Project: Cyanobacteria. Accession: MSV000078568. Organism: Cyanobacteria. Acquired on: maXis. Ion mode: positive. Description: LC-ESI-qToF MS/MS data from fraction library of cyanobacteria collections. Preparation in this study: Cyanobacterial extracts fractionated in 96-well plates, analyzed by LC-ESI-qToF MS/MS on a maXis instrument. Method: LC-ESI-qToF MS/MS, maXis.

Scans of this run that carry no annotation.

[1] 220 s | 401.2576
- strong [25-100%]: 103.0148, 133.0667, 141.0954, 151.0788, 152.0416, 169.0465, 179.0115, 189.0873, 205.0869, 209.0329, 220.1068, 222.0775, 239.0393, 251.1457, 259.1275, 261.0565, 278.1078, 279.0312, 288.1366, 305.0629, 311.1270, 313.2156, 317.1468, 355.1531, 361.0658, 399.1677, 399.2074, 399.2512

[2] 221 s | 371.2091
- strong [25-100%]: 151.0366, 159.1143, 229.1210, 231.1004, 247.0930, 325.1389, 339.1929
- weak [0-25%]: 97.0656, 119.0491, 119.0878, 122.0717, 136.0515, 144.0561, 159.0693, 167.0685, 171.0785, 205.0872, 206.0924, 215.1392, 219.0920, 226.1261, 229.0800, 274.1985, 284.1371, 287.1339, 326.1382, 329.1100, 369.1583

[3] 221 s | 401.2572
- strong [25-100%]: 121.0658, 123.0137, 131.1452, 150.0969, 150.9857, 172.1288, 180.0112, 191.0702, 195.0270, 209.9631, 219.0685, 233.1209, 244.0994, 245.1194, 253.1617, 271.1301, 274.1524, 285.1484, 286.2073, 287.2115, 291.1270, 317.1338, 352.1550, 357.1758, 361.0881, 382.2454, 385.1691, 399.3065

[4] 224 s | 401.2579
- strong [25-100%]: 133.1124, 135.0412, 159.0753, 165.0593, 171.1252, 183.0786, 203.0565, 218.0973, 219.0594, 245.1138, 247.0713, 253.0569, 253.1076, 257.1563, 273.1382, 277.0496, 277.2185, 285.7896, 286.1666, 293.1710, 311.1555, 315.1269, 321.1020, 357.1015, 369.1442, 371.1711, 399.2105, 399.3299

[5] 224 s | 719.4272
- strong [25-100%]: 371.1821, 372.1843
- weak [0-25%]: 154.0750, 181.0164, 185.0307, 191.0742, 193.0834, 201.0310, 231.0967, 242.9966, 257.1078, 261.1106, 270.1533, 316.1770, 325.1384, 351.1849, 353.1742, 356.2005, 368.1139, 369.1726, 371.2478, 372.8984, 373.1949, 374.1964, 375.2132, 387.2298, 389.1919, 540.8183

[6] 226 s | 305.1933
- strong [25-100%]: 204.1112
- weak [0-25%]: 95.0876, 107.0438, 131.0860, 134.1040, 135.0769, 139.0133, 147.1226, 149.0600, 149.0916, 163.0703, 165.0522, 167.0639, 180.0887, 203.0999, 205.1135, 222.0062, 229.0172, 232.0419, 236.1028, 245.1134, 255.0557, 259.1658, 285.1826, 287.1562, 289.0842, 302.2121, 303.1561

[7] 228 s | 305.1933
- strong [25-100%]: 204.1113
- weak [0-25%]: 105.0686, 107.0451, 109.0244, 117.0681, 147.0068, 149.0590, 151.0714, 155.0824, 157.1687, 163.0715, 163.1196, 165.0570, 173.0103, 203.8545, 204.0534, 205.0126, 205.1167, 218.1298, 221.1203, 232.0723, 236.1034, 245.1158, 247.0623, 249.1830, 254.1476, 287.1345, 303.1615

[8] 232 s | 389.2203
- strong [25-100%]: 191.0685, 245.1136, 263.0903, 285.1446, 355.1896
- weak [0-25%]: 139.0369, 149.0228, 151.0372, 155.0005, 166.0669, 175.1133, 190.0559, 192.0694, 195.0576, 218.0918, 223.0554, 231.0982, 235.1579, 245.0803, 247.0935, 247.1272, 285.1105, 286.1513, 287.1630, 295.1648, 303.1206, 304.1245, 357.2082

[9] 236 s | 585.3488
- strong [25-100%]: 245.1152, 287.1630, 305.1732
- weak [0-25%]: 85.8862, 89.0146, 96.8853, 121.0263, 125.0929, 147.0832, 164.0813, 165.0199, 181.0833, 185.0940, 204.1095, 205.0831, 206.0842, 206.1257, 209.0465, 215.1064, 217.0760, 217.1187, 246.1141, 254.0841, 267.0932, 288.1640, 306.1747, 307.1811, 321.1427

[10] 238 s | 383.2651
- strong [25-100%]: 205.0840, 305.1718
- weak [0-25%]: 100.0788, 136.0934, 136.9747, 147.0782, 148.0803, 151.1154, 155.0900, 164.0775, 193.0809, 201.1245, 206.0868, 216.0422, 222.8255, 233.0374, 245.1173, 249.0778, 287.1273, 287.1597, 289.2287, 297.1754, 303.1257, 306.1691, 325.2513, 336.1370, 338.2200, 339.2053

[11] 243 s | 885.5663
- strong [25-100%]: 209.0492, 227.0588, 303.1267, 321.1367, 322.1424, 339.1483, 473.2166, 585.3113, 603.3191
- weak [0-25%]: 170.1142, 181.0140, 192.0426, 193.0514, 195.0322, 210.0509, 220.0359, 228.0612, 249.0790, 277.1178, 285.1151, 286.1215, 304.1288, 340.1465, 357.1602, 379.1401, 433.1918, 455.2084, 567.2928

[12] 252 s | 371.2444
- strong [25-100%]: 109.0598, 132.9980, 150.0655, 160.0814, 165.0189, 172.0825, 181.0196, 189.1634, 192.0787, 202.2412, 221.0114, 221.1061, 221.8584, 222.1011, 223.0635, 223.1141, 228.1427, 233.0955, 239.0976, 245.2455, 248.0929, 267.1304, 273.1061, 285.1260, 291.1867, 294.1610, 326.1497, 369.2025
